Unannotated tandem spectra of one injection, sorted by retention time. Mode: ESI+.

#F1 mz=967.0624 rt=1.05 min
204.083 : 11%
366.112 : 14%
397.156 : 9%
519.741 : 8%
533.470 : 7%
609.143 : 12%
672.934 : 7%
678.137 : 12%
693.713 : 9%
745.698 : 13%
760.157 : 11%
761.813 : 13%
768.521 : 11%
806.913 : 9%
836.254 : 9%
852.938 : 9%
874.817 : 12%
922.009 : 100%
922.131 : 11%
923.009 : 28%
923.347 : 12%
927.349 : 8%

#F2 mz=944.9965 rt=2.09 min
137.064 : 31%
185.036 : 18%
232.898 : 22%
385.299 : 14%
514.290 : 26%
596.033 : 18%
674.292 : 29%
677.755 : 14%
692.165 : 27%
753.465 : 20%
801.648 : 15%
810.650 : 19%
811.907 : 17%
826.751 : 14%
869.663 : 15%
880.736 : 16%
921.989 : 20%
927.944 : 12%
944.992 : 100%

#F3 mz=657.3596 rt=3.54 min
157.075 : 16%
162.057 : 13%
179.007 : 21%
183.157 : 20%
203.102 : 37%
211.145 : 31%
231.099 : 15%
244.167 : 14%
245.127 : 28%
300.154 : 100%
301.162 : 27%
333.117 : 14%
334.817 : 15%
340.204 : 26%
343.165 : 13%
455.259 : 23%
456.707 : 17%
512.160 : 17%
513.227 : 13%
533.866 : 21%
594.026 : 19%
657.365 : 13%

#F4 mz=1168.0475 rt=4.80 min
157.090 : 10%
175.037 : 7%
243.825 : 7%
247.047 : 100%
247.761 : 7%
248.052 : 22%
250.054 : 7%
251.076 : 7%
253.103 : 7%
267.134 : 8%
279.090 : 8%
386.947 : 7%
503.010 : 8%
623.985 : 7%
677.242 : 8%
767.034 : 7%
828.627 : 7%
864.699 : 8%
924.054 : 10%
943.981 : 8%
1008.526 : 7%
1147.150 : 8%

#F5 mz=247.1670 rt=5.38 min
92.058 : 8%
93.070 : 10%
109.062 : 9%
111.014 : 10%
118.063 : 9%
125.092 : 9%
129.069 : 8%
130.061 : 9%
132.075 : 10%
149.095 : 10%
158.071 : 9%
159.067 : 44%
160.071 : 86%
160.106 : 10%
161.079 : 10%
172.074 : 21%
173.082 : 33%
174.085 : 14%
226.822 : 8%
238.099 : 10%
244.168 : 14%
245.173 : 100%

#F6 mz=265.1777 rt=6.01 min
83.890 : 9%
105.071 : 11%
118.921 : 10%
130.063 : 9%
145.052 : 33%
154.066 : 17%
159.068 : 25%
167.072 : 11%
177.044 : 12%
182.099 : 10%
183.066 : 42%
184.074 : 22%
192.996 : 10%
196.073 : 34%
197.084 : 10%
198.092 : 32%
209.995 : 10%
210.090 : 100%
210.125 : 11%
211.100 : 25%
212.108 : 20%
224.108 : 14%

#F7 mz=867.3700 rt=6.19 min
80.951 : 4%
172.948 : 3%
293.267 : 4%
359.939 : 3%
382.891 : 3%
405.183 : 3%
432.889 : 3%
437.191 : 12%
451.248 : 3%
453.168 : 100%
453.959 : 3%
454.170 : 29%
455.163 : 18%
456.167 : 3%
457.540 : 4%
541.249 : 3%
570.377 : 4%
606.469 : 4%
607.321 : 3%
615.198 : 4%
656.938 : 3%
793.884 : 3%

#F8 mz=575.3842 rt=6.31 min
136.081 : 11%
194.086 : 11%
195.153 : 14%
198.069 : 14%
217.106 : 12%
222.885 : 12%
254.832 : 12%
279.918 : 12%
281.183 : 10%
287.158 : 13%
288.195 : 100%
288.243 : 13%
289.199 : 38%
291.136 : 11%
307.079 : 13%
307.163 : 11%
310.177 : 11%
321.231 : 10%
323.977 : 12%
349.220 : 13%
365.003 : 10%
417.133 : 14%

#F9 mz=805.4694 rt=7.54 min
153.126 : 6%
171.135 : 4%
184.073 : 32%
189.153 : 4%
255.235 : 4%
283.284 : 5%
357.193 : 7%
358.191 : 4%
361.257 : 5%
381.261 : 5%
382.152 : 4%
395.198 : 4%
446.325 : 4%
451.218 : 4%
527.172 : 4%
527.318 : 100%
528.323 : 25%
529.324 : 6%
549.302 : 12%
551.307 : 4%
662.610 : 4%
803.659 : 4%

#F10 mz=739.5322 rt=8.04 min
89.111 : 7%
95.087 : 6%
99.086 : 6%
124.914 : 6%
153.128 : 5%
211.130 : 11%
225.253 : 7%
247.202 : 6%
281.073 : 5%
306.860 : 6%
349.231 : 6%
363.298 : 6%
370.339 : 6%
377.268 : 7%
381.261 : 100%
382.266 : 34%
383.264 : 9%
439.352 : 6%
450.433 : 7%
452.139 : 6%
523.286 : 6%
600.540 : 6%

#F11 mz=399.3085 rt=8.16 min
95.085 : 14%
104.068 : 15%
117.072 : 15%
122.108 : 14%
133.104 : 18%
134.078 : 13%
134.156 : 15%
135.118 : 18%
172.953 : 13%
179.137 : 15%
225.092 : 14%
237.192 : 13%
265.282 : 17%
283.203 : 12%
296.294 : 41%
297.300 : 25%
339.233 : 12%
347.287 : 20%
357.203 : 18%
360.165 : 15%
397.230 : 13%
399.309 : 100%

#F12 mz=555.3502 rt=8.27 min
164.936 : 9%
170.959 : 10%
184.074 : 20%
185.001 : 9%
187.059 : 14%
211.132 : 35%
239.163 : 12%
263.211 : 8%
266.747 : 9%
303.208 : 11%
305.214 : 8%
321.238 : 9%
321.285 : 10%
357.188 : 25%
369.336 : 15%
385.219 : 16%
386.223 : 13%
389.210 : 8%
409.293 : 41%
515.395 : 10%
552.395 : 10%
555.353 : 100%

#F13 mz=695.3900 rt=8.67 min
147.116 : 14%
184.074 : 25%
239.131 : 15%
239.238 : 13%
313.279 : 16%
321.236 : 14%
351.266 : 16%
365.227 : 14%
375.302 : 15%
377.253 : 15%
379.278 : 15%
381.077 : 14%
399.287 : 14%
400.189 : 15%
413.205 : 15%
419.316 : 15%
424.125 : 15%
433.328 : 18%
579.437 : 14%
581.334 : 15%
692.531 : 17%
695.391 : 100%

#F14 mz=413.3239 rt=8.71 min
68.923 : 6%
81.072 : 8%
107.066 : 6%
107.087 : 6%
109.073 : 8%
111.112 : 6%
119.085 : 7%
134.064 : 6%
135.080 : 6%
139.082 : 6%
150.140 : 8%
153.053 : 24%
176.078 : 5%
188.115 : 6%
191.049 : 6%
211.060 : 6%
214.257 : 6%
233.219 : 6%
292.263 : 6%
347.324 : 7%
410.456 : 6%
413.322 : 100%

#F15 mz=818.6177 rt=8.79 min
89.061 : 6%
114.993 : 8%
135.021 : 8%
141.160 : 7%
145.102 : 6%
178.115 : 7%
184.072 : 100%
185.076 : 12%
261.115 : 6%
262.978 : 6%
266.270 : 8%
277.168 : 7%
279.148 : 9%
299.161 : 8%
324.123 : 6%
343.317 : 11%
353.235 : 7%
373.290 : 6%
421.254 : 24%
429.096 : 6%
480.270 : 7%
633.588 : 11%

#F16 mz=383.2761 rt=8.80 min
95.084 : 95%
105.066 : 60%
109.100 : 73%
119.087 : 75%
123.116 : 57%
133.097 : 58%
135.116 : 59%
135.141 : 77%
139.115 : 56%
145.043 : 58%
146.822 : 62%
147.113 : 61%
159.092 : 68%
172.078 : 79%
191.145 : 56%
192.016 : 71%
256.164 : 94%
294.319 : 58%
298.206 : 53%
303.145 : 57%
335.297 : 66%
383.278 : 100%

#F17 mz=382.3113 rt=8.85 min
81.071 : 5%
105.040 : 5%
121.102 : 5%
127.038 : 6%
135.116 : 6%
137.133 : 6%
144.134 : 5%
145.045 : 5%
151.880 : 6%
153.129 : 5%
159.066 : 14%
169.010 : 5%
172.075 : 14%
184.073 : 8%
186.091 : 8%
199.147 : 5%
267.225 : 6%
270.138 : 5%
277.337 : 5%
312.337 : 5%
350.305 : 6%
382.310 : 100%

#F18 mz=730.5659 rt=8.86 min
89.060 : 22%
133.088 : 29%
155.187 : 23%
177.112 : 39%
184.075 : 100%
191.150 : 19%
221.141 : 19%
225.071 : 23%
251.124 : 26%
309.136 : 19%
373.271 : 19%
387.243 : 20%
391.240 : 19%
419.314 : 23%
421.253 : 61%
422.252 : 29%
589.531 : 28%
591.539 : 38%
591.615 : 22%
592.534 : 28%
647.455 : 18%
713.533 : 22%

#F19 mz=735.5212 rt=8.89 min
133.083 : 8%
156.941 : 7%
172.141 : 7%
184.072 : 100%
188.049 : 8%
189.147 : 10%
198.018 : 8%
228.117 : 7%
247.164 : 10%
248.250 : 9%
335.219 : 15%
373.286 : 8%
380.282 : 7%
419.269 : 7%
420.346 : 8%
421.254 : 17%
441.300 : 7%
563.503 : 11%
591.531 : 14%
592.527 : 12%
701.974 : 8%
735.520 : 63%

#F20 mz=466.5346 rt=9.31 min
93.072 : 6%
101.071 : 7%
106.968 : 6%
107.967 : 7%
109.100 : 7%
127.087 : 7%
143.008 : 7%
164.154 : 7%
175.114 : 7%
184.074 : 8%
204.976 : 6%
230.139 : 7%
230.251 : 7%
279.230 : 8%
293.117 : 7%
299.120 : 8%
326.252 : 7%
377.013 : 6%
379.321 : 6%
433.303 : 6%
449.325 : 6%
466.534 : 100%

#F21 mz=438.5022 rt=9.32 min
93.070 : 12%
95.083 : 9%
129.053 : 12%
137.136 : 11%
140.144 : 11%
149.019 : 10%
151.145 : 10%
156.011 : 10%
162.140 : 11%
198.141 : 9%
233.230 : 10%
237.219 : 12%
241.086 : 10%
242.286 : 11%
262.090 : 10%
299.192 : 10%
319.292 : 9%
326.299 : 11%
378.350 : 10%
393.288 : 9%
436.277 : 10%
438.504 : 100%

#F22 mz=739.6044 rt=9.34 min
164.009 : 9%
176.009 : 7%
184.071 : 9%
298.271 : 6%
347.289 : 7%
363.288 : 6%
377.297 : 8%
380.274 : 6%
381.297 : 100%
382.304 : 23%
382.349 : 6%
383.306 : 7%
385.245 : 7%
414.903 : 6%
415.231 : 8%
415.320 : 6%
488.183 : 6%
549.479 : 7%
558.490 : 7%
577.524 : 11%
682.484 : 6%
697.479 : 7%

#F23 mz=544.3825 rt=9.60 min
133.066 : 24%
134.069 : 27%
160.132 : 25%
161.061 : 65%
162.060 : 26%
179.069 : 54%
183.100 : 28%
189.058 : 33%
207.065 : 100%
211.155 : 32%
225.076 : 93%
226.087 : 41%
227.797 : 26%
231.118 : 26%
249.184 : 24%
253.071 : 25%
264.131 : 66%
281.140 : 34%
289.156 : 26%
321.181 : 25%
346.147 : 24%
370.266 : 35%

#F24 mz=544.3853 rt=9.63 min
81.069 : 19%
101.071 : 20%
107.087 : 30%
113.021 : 21%
133.079 : 21%
134.083 : 25%
155.133 : 21%
156.070 : 27%
165.095 : 21%
179.070 : 61%
181.104 : 20%
183.064 : 38%
185.081 : 43%
207.064 : 71%
225.075 : 100%
226.075 : 30%
226.125 : 21%
240.128 : 23%
249.180 : 22%
483.307 : 19%
500.435 : 19%
501.418 : 22%

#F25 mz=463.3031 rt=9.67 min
95.094 : 12%
105.066 : 11%
120.989 : 11%
124.085 : 11%
141.054 : 11%
161.134 : 10%
209.115 : 11%
226.257 : 12%
241.127 : 11%
255.925 : 14%
345.323 : 17%
351.177 : 45%
352.177 : 14%
361.316 : 12%
367.282 : 12%
399.243 : 11%
401.303 : 12%
415.352 : 16%
431.431 : 10%
460.347 : 11%
461.359 : 24%
463.304 : 100%

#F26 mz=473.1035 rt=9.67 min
85.914 : 17%
107.093 : 21%
116.052 : 56%
117.055 : 24%
150.133 : 16%
167.106 : 19%
172.114 : 100%
173.071 : 20%
173.116 : 21%
193.192 : 24%
194.091 : 16%
286.032 : 21%
293.226 : 19%
322.240 : 17%
371.239 : 16%
391.363 : 32%
403.249 : 27%
407.355 : 17%
471.104 : 43%
471.257 : 16%
471.377 : 19%
473.099 : 51%

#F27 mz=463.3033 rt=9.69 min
88.863 : 14%
93.047 : 12%
96.088 : 13%
105.044 : 13%
120.085 : 13%
124.082 : 11%
136.901 : 13%
163.116 : 11%
212.107 : 11%
215.128 : 11%
223.117 : 11%
230.110 : 10%
231.154 : 10%
242.287 : 9%
339.255 : 10%
351.178 : 53%
352.174 : 13%
404.363 : 10%
405.276 : 11%
408.238 : 11%
461.358 : 26%
463.306 : 100%

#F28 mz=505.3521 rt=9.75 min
79.050 : 42%
97.074 : 34%
101.068 : 32%
118.078 : 37%
139.101 : 43%
142.077 : 31%
165.061 : 33%
206.162 : 33%
209.098 : 31%
239.241 : 31%
254.233 : 38%
256.263 : 55%
264.258 : 33%
275.275 : 41%
335.235 : 42%
369.131 : 35%
377.295 : 36%
460.378 : 37%
503.268 : 33%
503.364 : 46%
503.405 : 41%
505.350 : 100%

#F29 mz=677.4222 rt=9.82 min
121.037 : 6%
171.849 : 7%
193.107 : 6%
231.136 : 6%
242.285 : 5%
279.086 : 15%
279.197 : 6%
339.277 : 5%
395.249 : 6%
405.333 : 10%
480.344 : 5%
505.274 : 20%
547.281 : 6%
552.372 : 6%
565.297 : 8%
617.404 : 8%
618.396 : 10%
618.432 : 8%
674.464 : 8%
675.454 : 7%
675.510 : 6%
677.424 : 100%

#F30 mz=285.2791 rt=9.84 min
79.055 : 4%
95.081 : 5%
128.044 : 7%
130.064 : 13%
144.080 : 5%
146.061 : 16%
147.068 : 14%
167.083 : 5%
175.063 : 100%
176.065 : 10%
186.056 : 100%
187.058 : 22%
188.070 : 23%
189.077 : 7%
200.069 : 20%
201.074 : 4%
203.178 : 4%
212.073 : 7%
214.083 : 5%
215.084 : 6%
225.077 : 4%
226.091 : 5%

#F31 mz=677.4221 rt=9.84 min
111.115 : 8%
132.099 : 8%
135.084 : 8%
151.114 : 7%
162.905 : 8%
177.132 : 8%
209.077 : 8%
260.167 : 9%
281.173 : 9%
286.303 : 8%
297.103 : 9%
373.202 : 8%
505.275 : 15%
565.294 : 16%
566.295 : 10%
617.401 : 38%
617.473 : 8%
618.399 : 14%
674.451 : 17%
675.452 : 12%
675.494 : 8%
677.421 : 100%

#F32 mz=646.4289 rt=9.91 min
190.132 : 6%
205.085 : 8%
207.142 : 7%
216.134 : 6%
223.095 : 18%
227.125 : 11%
234.149 : 6%
261.183 : 7%
263.143 : 9%
264.268 : 12%
280.155 : 12%
298.165 : 7%
474.284 : 8%
534.297 : 15%
553.311 : 7%
584.395 : 6%
586.406 : 26%
587.412 : 23%
589.375 : 11%
590.391 : 7%
644.413 : 19%
646.430 : 100%

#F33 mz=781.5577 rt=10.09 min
81.067 : 12%
101.075 : 15%
125.092 : 13%
153.001 : 17%
184.074 : 18%
211.094 : 12%
229.013 : 14%
331.693 : 13%
388.254 : 12%
390.749 : 13%
391.283 : 100%
392.279 : 57%
394.296 : 15%
413.265 : 65%
414.267 : 40%
415.162 : 13%
429.298 : 13%
445.247 : 14%
491.341 : 12%
777.573 : 18%
778.558 : 26%
779.560 : 15%

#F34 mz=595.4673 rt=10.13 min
111.083 : 17%
125.047 : 15%
158.073 : 17%
179.119 : 14%
189.166 : 16%
192.122 : 16%
248.087 : 14%
248.130 : 44%
249.126 : 14%
264.269 : 100%
265.274 : 20%
281.133 : 15%
282.276 : 30%
283.287 : 15%
302.222 : 19%
304.164 : 15%
313.335 : 15%
349.368 : 16%
378.224 : 19%
415.361 : 19%
443.378 : 15%
515.449 : 15%

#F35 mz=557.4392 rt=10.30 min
79.052 : 7%
110.067 : 8%
133.084 : 7%
180.142 : 7%
180.177 : 10%
192.116 : 6%
209.167 : 8%
231.136 : 7%
235.176 : 8%
260.070 : 7%
277.096 : 8%
283.194 : 7%
319.195 : 7%
337.306 : 8%
347.135 : 7%
467.303 : 7%
513.438 : 7%
514.426 : 10%
517.410 : 7%
555.435 : 15%
555.541 : 7%
557.438 : 100%

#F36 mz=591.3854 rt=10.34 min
90.974 : 10%
93.071 : 9%
137.135 : 11%
138.066 : 10%
166.085 : 11%
167.178 : 10%
189.054 : 10%
211.060 : 28%
215.128 : 9%
220.978 : 9%
252.265 : 13%
264.268 : 47%
282.276 : 23%
285.132 : 11%
292.298 : 18%
333.208 : 11%
410.409 : 9%
422.334 : 9%
479.263 : 9%
588.504 : 12%
589.446 : 12%
591.385 : 100%

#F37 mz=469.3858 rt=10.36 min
95.089 : 2%
116.053 : 7%
135.114 : 2%
158.031 : 2%
163.002 : 3%
172.115 : 12%
173.116 : 2%
179.148 : 2%
229.019 : 2%
240.232 : 3%
243.283 : 2%
254.208 : 2%
254.247 : 16%
255.252 : 5%
270.237 : 4%
285.291 : 5%
286.032 : 4%
362.334 : 2%
366.310 : 2%
466.534 : 15%
467.540 : 8%
469.387 : 100%

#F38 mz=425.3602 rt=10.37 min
79.052 : 5%
97.063 : 6%
107.083 : 6%
109.100 : 6%
113.093 : 6%
167.090 : 6%
173.134 : 7%
175.143 : 5%
199.158 : 5%
199.220 : 6%
212.237 : 6%
213.075 : 6%
222.114 : 5%
229.014 : 7%
245.168 : 5%
305.288 : 5%
314.212 : 5%
324.324 : 5%
325.329 : 5%
347.150 : 5%
384.320 : 7%
425.360 : 100%

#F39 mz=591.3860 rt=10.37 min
95.085 : 10%
124.090 : 12%
140.078 : 9%
185.076 : 8%
193.046 : 14%
213.076 : 21%
252.149 : 11%
262.267 : 9%
264.269 : 71%
289.081 : 9%
292.302 : 19%
313.277 : 10%
314.279 : 9%
341.415 : 9%
479.259 : 19%
481.280 : 9%
531.350 : 17%
544.442 : 9%
559.566 : 12%
571.531 : 9%
589.439 : 11%
591.387 : 100%

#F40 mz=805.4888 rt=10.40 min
149.059 : 10%
163.111 : 12%
164.120 : 8%
184.074 : 55%
185.077 : 15%
227.200 : 8%
267.130 : 9%
284.004 : 9%
365.231 : 8%
415.176 : 100%
416.179 : 36%
417.171 : 13%
471.237 : 53%
472.243 : 16%
527.298 : 72%
528.301 : 23%
529.305 : 10%
563.232 : 22%
581.246 : 9%
675.354 : 18%
732.415 : 13%
802.571 : 12%

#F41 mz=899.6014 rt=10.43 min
101.070 : 9%
121.107 : 9%
133.081 : 8%
219.174 : 53%
220.175 : 8%
220.210 : 7%
227.198 : 7%
289.189 : 8%
305.114 : 10%
329.229 : 7%
353.209 : 8%
400.813 : 9%
413.241 : 9%
453.971 : 8%
458.038 : 9%
508.487 : 8%
557.462 : 7%
563.231 : 7%
645.903 : 7%
682.441 : 8%
897.598 : 10%
899.602 : 100%

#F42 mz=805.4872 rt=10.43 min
184.073 : 88%
185.073 : 23%
205.124 : 11%
414.883 : 11%
415.177 : 73%
416.181 : 36%
417.003 : 11%
471.237 : 100%
472.244 : 21%
527.300 : 88%
528.311 : 15%
529.294 : 11%
563.229 : 28%
581.239 : 19%
582.255 : 14%
620.283 : 16%
620.320 : 13%
621.304 : 12%
675.348 : 21%
731.416 : 22%
787.495 : 16%
805.499 : 12%

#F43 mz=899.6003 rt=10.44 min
115.078 : 13%
124.089 : 11%
137.045 : 15%
183.137 : 11%
183.204 : 13%
219.175 : 45%
219.217 : 12%
220.178 : 15%
227.197 : 13%
246.134 : 12%
307.027 : 17%
407.170 : 12%
437.068 : 11%
541.392 : 11%
545.400 : 12%
585.337 : 11%
594.408 : 13%
731.029 : 15%
748.426 : 12%
758.575 : 12%
895.576 : 11%
899.598 : 100%

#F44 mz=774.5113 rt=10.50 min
184.075 : 100%
194.160 : 15%
195.006 : 15%
199.094 : 15%
221.146 : 15%
277.110 : 26%
291.295 : 17%
316.156 : 15%
340.305 : 15%
377.275 : 15%
384.238 : 17%
422.231 : 15%
436.321 : 15%
452.718 : 15%
574.550 : 15%
575.513 : 17%
686.471 : 16%
712.469 : 28%
752.450 : 15%
770.578 : 21%
772.494 : 38%
774.506 : 98%

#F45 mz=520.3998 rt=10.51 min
124.087 : 11%
129.094 : 7%
133.086 : 7%
149.099 : 9%
163.111 : 7%
176.112 : 9%
190.123 : 9%
191.106 : 33%
204.140 : 8%
208.133 : 12%
209.114 : 8%
232.135 : 18%
250.143 : 100%
251.148 : 15%
278.139 : 14%
279.141 : 8%
284.292 : 10%
296.147 : 9%
408.269 : 22%
480.512 : 12%
517.433 : 8%
520.398 : 33%

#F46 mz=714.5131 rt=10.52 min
95.083 : 13%
105.072 : 12%
109.101 : 14%
123.119 : 13%
153.136 : 13%
184.077 : 30%
215.075 : 14%
216.111 : 14%
223.092 : 13%
239.234 : 21%
250.092 : 12%
260.178 : 12%
307.079 : 19%
317.143 : 13%
325.167 : 17%
333.233 : 18%
442.048 : 13%
477.399 : 12%
575.504 : 24%
576.507 : 16%
577.516 : 100%
578.512 : 26%

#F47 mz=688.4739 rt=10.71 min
133.088 : 16%
164.067 : 14%
184.074 : 14%
184.949 : 15%
187.077 : 13%
216.144 : 14%
223.091 : 25%
225.068 : 14%
233.083 : 20%
251.090 : 40%
303.325 : 14%
351.206 : 16%
358.222 : 15%
364.213 : 16%
516.333 : 15%
576.390 : 14%
578.371 : 14%
626.431 : 16%
641.490 : 16%
686.393 : 15%
686.465 : 23%
688.470 : 100%

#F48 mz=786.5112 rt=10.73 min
184.073 : 62%
185.080 : 13%
206.113 : 7%
266.988 : 7%
279.088 : 9%
283.262 : 9%
297.094 : 8%
298.103 : 8%
318.174 : 9%
346.163 : 23%
364.175 : 18%
365.184 : 7%
501.354 : 7%
615.499 : 9%
617.509 : 10%
618.528 : 7%
674.372 : 8%
726.487 : 16%
727.514 : 8%
740.243 : 8%
783.559 : 9%
786.513 : 100%

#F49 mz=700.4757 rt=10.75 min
101.073 : 4%
113.131 : 4%
124.085 : 4%
136.087 : 4%
184.074 : 100%
229.145 : 4%
247.030 : 4%
247.100 : 4%
302.139 : 5%
320.149 : 12%
343.221 : 4%
405.331 : 4%
414.292 : 5%
421.272 : 4%
476.232 : 5%
535.084 : 4%
588.346 : 5%
640.459 : 8%
685.404 : 4%
697.504 : 4%
698.520 : 5%
700.475 : 54%

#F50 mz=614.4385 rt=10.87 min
125.092 : 8%
138.913 : 7%
191.128 : 7%
206.082 : 6%
220.095 : 6%
234.155 : 7%
260.163 : 9%
263.140 : 7%
285.076 : 7%
289.081 : 8%
297.228 : 6%
319.189 : 7%
327.316 : 7%
339.295 : 7%
373.071 : 8%
390.186 : 8%
408.265 : 6%
447.252 : 6%
502.316 : 30%
502.375 : 10%
503.313 : 8%
614.437 : 100%

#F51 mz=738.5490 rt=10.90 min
86.095 : 5%
117.089 : 6%
120.969 : 5%
141.997 : 5%
181.048 : 5%
184.073 : 5%
186.086 : 6%
198.046 : 6%
253.065 : 9%
260.165 : 14%
261.166 : 12%
351.225 : 5%
353.131 : 5%
423.032 : 5%
451.130 : 5%
472.327 : 5%
577.531 : 5%
599.487 : 6%
601.531 : 5%
697.491 : 6%
736.689 : 5%
738.549 : 100%

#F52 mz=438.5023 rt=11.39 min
48.920 : 12%
65.957 : 11%
86.065 : 15%
99.023 : 13%
105.070 : 12%
116.106 : 11%
121.100 : 17%
125.058 : 11%
205.161 : 16%
211.042 : 13%
242.168 : 12%
269.261 : 15%
270.311 : 15%
271.128 : 12%
273.099 : 14%
279.273 : 12%
307.260 : 13%
308.341 : 13%
337.317 : 13%
381.325 : 14%
423.228 : 12%
438.502 : 100%

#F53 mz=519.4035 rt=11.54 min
81.067 : 29%
97.100 : 30%
113.099 : 29%
121.104 : 29%
164.080 : 29%
214.164 : 26%
221.013 : 32%
243.168 : 38%
250.114 : 26%
253.093 : 29%
267.267 : 27%
310.320 : 38%
357.312 : 29%
376.975 : 27%
427.245 : 26%
473.426 : 34%
516.443 : 36%
516.569 : 32%
517.265 : 26%
517.354 : 33%
517.413 : 51%
519.398 : 100%

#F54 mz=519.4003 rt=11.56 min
95.085 : 24%
124.084 : 25%
126.105 : 25%
126.980 : 24%
127.148 : 31%
135.121 : 26%
175.090 : 23%
237.146 : 24%
249.090 : 27%
252.155 : 25%
261.180 : 32%
316.719 : 26%
429.234 : 26%
471.407 : 31%
475.368 : 28%
485.708 : 26%
504.706 : 26%
516.448 : 32%
517.422 : 75%
517.479 : 31%
517.572 : 24%
519.400 : 100%

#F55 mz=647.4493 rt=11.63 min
182.082 : 9%
201.113 : 10%
211.059 : 10%
229.068 : 32%
249.153 : 9%
262.248 : 9%
264.270 : 20%
276.164 : 19%
281.257 : 9%
286.138 : 20%
296.140 : 12%
304.158 : 10%
321.246 : 12%
406.196 : 10%
424.200 : 10%
480.253 : 9%
535.320 : 11%
536.330 : 11%
628.491 : 11%
630.521 : 16%
645.445 : 9%
647.448 : 100%

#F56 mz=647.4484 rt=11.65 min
105.036 : 9%
119.083 : 9%
140.082 : 8%
149.095 : 8%
182.092 : 8%
192.152 : 8%
211.062 : 21%
219.211 : 10%
243.196 : 8%
283.133 : 9%
314.290 : 8%
349.205 : 9%
380.014 : 8%
416.399 : 8%
535.318 : 29%
536.322 : 11%
537.058 : 9%
537.340 : 9%
630.501 : 10%
632.776 : 8%
633.514 : 8%
647.448 : 100%

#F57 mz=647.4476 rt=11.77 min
101.072 : 4%
181.087 : 4%
185.079 : 3%
208.070 : 3%
213.075 : 10%
214.085 : 6%
264.266 : 5%
282.267 : 3%
355.217 : 3%
405.190 : 4%
439.256 : 3%
456.337 : 3%
515.394 : 3%
535.320 : 25%
536.335 : 7%
590.438 : 4%
630.505 : 4%
632.529 : 3%
644.426 : 4%
644.630 : 3%
645.537 : 5%
647.448 : 100%

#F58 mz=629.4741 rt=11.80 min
123.077 : 17%
163.146 : 15%
181.050 : 14%
191.183 : 14%
202.030 : 15%
213.077 : 28%
288.189 : 13%
305.166 : 14%
321.320 : 14%
337.237 : 21%
347.257 : 15%
350.975 : 16%
368.345 : 15%
413.156 : 16%
448.326 : 15%
489.391 : 13%
500.837 : 14%
545.405 : 22%
564.122 : 15%
588.125 : 14%
594.403 : 14%
629.478 : 100%

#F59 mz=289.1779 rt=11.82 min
50.005 : 7%
93.068 : 7%
107.064 : 8%
119.076 : 9%
124.088 : 13%
131.069 : 7%
146.061 : 8%
147.065 : 16%
148.094 : 9%
163.114 : 8%
175.063 : 100%
176.064 : 24%
187.055 : 20%
188.072 : 21%
189.078 : 20%
191.120 : 7%
192.152 : 8%
202.085 : 16%
203.092 : 8%
231.868 : 8%
242.245 : 13%
248.112 : 8%

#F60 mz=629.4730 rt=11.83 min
123.075 : 10%
124.089 : 11%
125.094 : 12%
206.162 : 14%
207.082 : 10%
213.072 : 22%
218.094 : 12%
261.218 : 10%
277.141 : 11%
289.110 : 10%
301.228 : 15%
313.277 : 10%
317.211 : 11%
320.238 : 11%
335.260 : 10%
360.252 : 10%
431.414 : 12%
535.364 : 10%
561.515 : 13%
584.539 : 11%
589.543 : 11%
629.479 : 100%

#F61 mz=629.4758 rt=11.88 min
124.089 : 14%
136.063 : 14%
137.092 : 14%
179.142 : 13%
181.085 : 13%
184.890 : 14%
191.030 : 13%
199.131 : 17%
213.066 : 13%
264.907 : 19%
276.157 : 13%
283.257 : 14%
286.263 : 18%
290.204 : 13%
307.208 : 14%
317.204 : 19%
350.300 : 20%
425.395 : 13%
513.440 : 18%
539.351 : 13%
547.088 : 13%
629.475 : 100%

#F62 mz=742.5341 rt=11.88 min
109.100 : 20%
173.160 : 22%
195.007 : 26%
223.114 : 20%
251.091 : 100%
269.105 : 98%
270.109 : 26%
287.175 : 20%
311.105 : 21%
331.183 : 20%
381.227 : 31%
393.241 : 27%
441.246 : 21%
560.353 : 20%
601.513 : 20%
609.469 : 22%
630.393 : 25%
685.426 : 31%
698.482 : 20%
739.557 : 23%
740.522 : 23%
742.530 : 75%

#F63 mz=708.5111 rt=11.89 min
273.214 : 7%
432.393 : 8%
439.205 : 8%
440.236 : 7%
486.380 : 7%
495.265 : 51%
496.270 : 19%
551.329 : 57%
551.405 : 9%
552.334 : 56%
552.440 : 7%
607.391 : 96%
607.507 : 6%
608.393 : 50%
609.395 : 9%
663.452 : 100%
664.146 : 6%
664.455 : 44%
705.523 : 7%
705.556 : 7%
706.536 : 9%
708.512 : 17%

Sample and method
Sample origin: Pseudomonas aeruginosa
Mass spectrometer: maXis
Treatment: bicarbonate
Strain: PA14
Title: Bicarbonate and Pseudomonas 3D
Repository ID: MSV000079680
